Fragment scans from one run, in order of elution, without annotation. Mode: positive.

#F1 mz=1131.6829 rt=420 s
416.214:1 574.324:1 574.821:1 815.475:39 816.479:20 817.484:6 818.485:1 1129.683:1 1131.684:100

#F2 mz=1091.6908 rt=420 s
259.155:10 417.199:6 487.245:100 488.247:30 489.248:8 505.258:6 761.482:11 779.493:9 1019.650:5 1037.659:5

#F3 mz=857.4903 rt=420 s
104.077:2 184.052:1 467.269:1 527.295:15 528.302:15 529.306:4 797.464:7 798.471:3 855.476:3 857.490:100

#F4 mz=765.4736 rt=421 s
339.183:12 340.187:3 365.201:3 449.262:41 450.265:12 451.270:3 681.415:4 747.467:3 748.465:2 765.473:100

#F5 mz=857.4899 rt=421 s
184.053:1 482.358:1 527.296:5 528.304:11 529.305:2 797.466:5 798.466:2 799.472:1 855.477:2 857.488:100

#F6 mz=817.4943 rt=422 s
109.071:39 135.090:91 179.084:70 215.161:38 217.177:49 449.226:100 465.222:64 721.449:85 722.452:59 739.458:38

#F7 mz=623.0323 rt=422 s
393.965:17 413.969:11 415.967:12 455.983:14 475.991:15 477.986:29 540.004:78 541.005:8 558.015:25 623.032:100

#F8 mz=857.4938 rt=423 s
482.357:1 527.295:8 528.303:9 529.304:2 541.315:1 797.469:5 798.471:3 799.476:1 855.469:3 857.502:100

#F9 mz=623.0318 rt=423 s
393.963:16 413.969:11 415.966:9 455.982:13 475.988:15 477.985:29 540.004:80 541.006:10 558.016:27 623.032:100

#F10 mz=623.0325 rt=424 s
331.944:9 393.964:16 413.970:12 415.965:10 455.981:14 475.988:16 477.984:30 540.004:76 558.015:24 623.032:100

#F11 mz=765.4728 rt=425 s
339.183:11 449.261:27 450.264:8 465.256:4 467.266:3 681.411:3 727.425:3 747.463:7 748.468:3 765.473:100

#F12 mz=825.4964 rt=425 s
465.255:5 467.272:17 468.276:5 507.270:14 509.285:8 510.291:3 765.474:15 766.475:10 823.480:48 825.494:100

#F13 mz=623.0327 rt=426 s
393.963:16 413.970:11 415.966:10 455.983:14 475.989:20 477.985:31 540.004:87 541.006:11 558.015:28 623.032:100

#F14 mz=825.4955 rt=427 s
184.052:5 465.255:5 467.272:15 468.275:5 507.269:7 765.475:20 766.478:13 767.480:6 823.480:34 825.496:100

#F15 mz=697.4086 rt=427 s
339.183:13 340.188:5 367.186:100 368.189:20 373.202:9 381.195:14 382.202:5 385.198:5 637.386:7 697.409:27

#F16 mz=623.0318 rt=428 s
393.964:17 413.969:10 415.964:10 455.982:16 475.989:15 477.985:30 540.003:76 541.006:8 558.014:25 623.033:100

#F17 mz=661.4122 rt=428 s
265.180:23 283.192:26 293.177:54 311.187:59 329.199:46 343.215:24 355.181:22 357.194:24 658.417:43 659.424:100

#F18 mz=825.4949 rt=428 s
184.052:10 465.258:16 467.270:7 507.268:17 513.339:28 765.473:27 766.477:18 767.488:7 823.479:100 825.493:95

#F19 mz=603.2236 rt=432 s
498.202:64 499.208:81 500.214:31 526.196:11 527.205:81 528.207:34 529.201:11 543.202:14 544.207:16 603.224:100

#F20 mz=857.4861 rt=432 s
489.220:1 528.302:3 529.305:1 797.464:7 798.469:3 799.470:1 855.470:1 857.486:100

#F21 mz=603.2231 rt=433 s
498.201:61 499.208:70 500.214:31 501.226:16 527.205:81 528.208:34 529.214:18 543.201:13 544.207:14 603.223:100

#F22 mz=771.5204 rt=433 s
184.052:15 467.272:6 468.279:2 485.284:100 486.287:30 487.291:6 753.513:2 769.502:7 771.520:86

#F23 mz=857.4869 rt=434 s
184.052:1 482.356:1 527.295:2 528.304:9 529.306:4 797.465:8 798.467:5 799.472:2 855.472:5 857.486:100

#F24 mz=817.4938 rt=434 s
109.072:16 135.090:24 161.110:15 179.086:29 449.227:20 527.296:17 813.532:44 814.534:100 815.540:38 817.492:16

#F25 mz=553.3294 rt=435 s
121.073:43 133.075:50 157.077:45 169.079:38 171.094:46 196.105:52 197.113:42 211.129:100 319.194:58 553.329:82

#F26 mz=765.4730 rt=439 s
339.184:7 367.177:7 381.195:7 449.261:39 450.265:14 681.412:5 725.407:6 747.463:12 748.466:7 765.472:100

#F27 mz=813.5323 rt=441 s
184.052:13 467.276:3 499.358:3 500.361:2 527.296:41 528.302:15 529.299:2 753.514:5 811.514:10 813.532:100

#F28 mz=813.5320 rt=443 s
184.052:13 467.273:3 499.356:47 500.361:11 527.296:45 528.297:14 529.301:4 753.506:4 811.511:9 813.531:100

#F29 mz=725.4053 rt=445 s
321.173:2 353.198:1 367.180:21 368.184:5 381.195:5 397.194:6 398.197:1 665.382:17 666.386:8 725.405:100

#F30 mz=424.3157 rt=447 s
136.047:6 137.053:2 150.065:4 178.099:2 206.133:2 220.149:3 360.315:15 361.316:3 409.292:3 424.315:100

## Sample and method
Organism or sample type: Sarcophyton glaucum
Acquired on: maXis
Preparation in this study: Dried coral extracted with dichloromethane-methanol (1:1); internal standard added; reverse-phase C18 LC, ESI positive, maXis QTOF.
Genotype: clade F
Material: soft coral tissue, dried
Latitude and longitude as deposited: 7.54 N, 134.47 E
Extract: dichloromethane-methanol (1:1)
Method: C18 reverse phase, ESI positive, maXis
Title: Sarcophyton coral samples from Palau
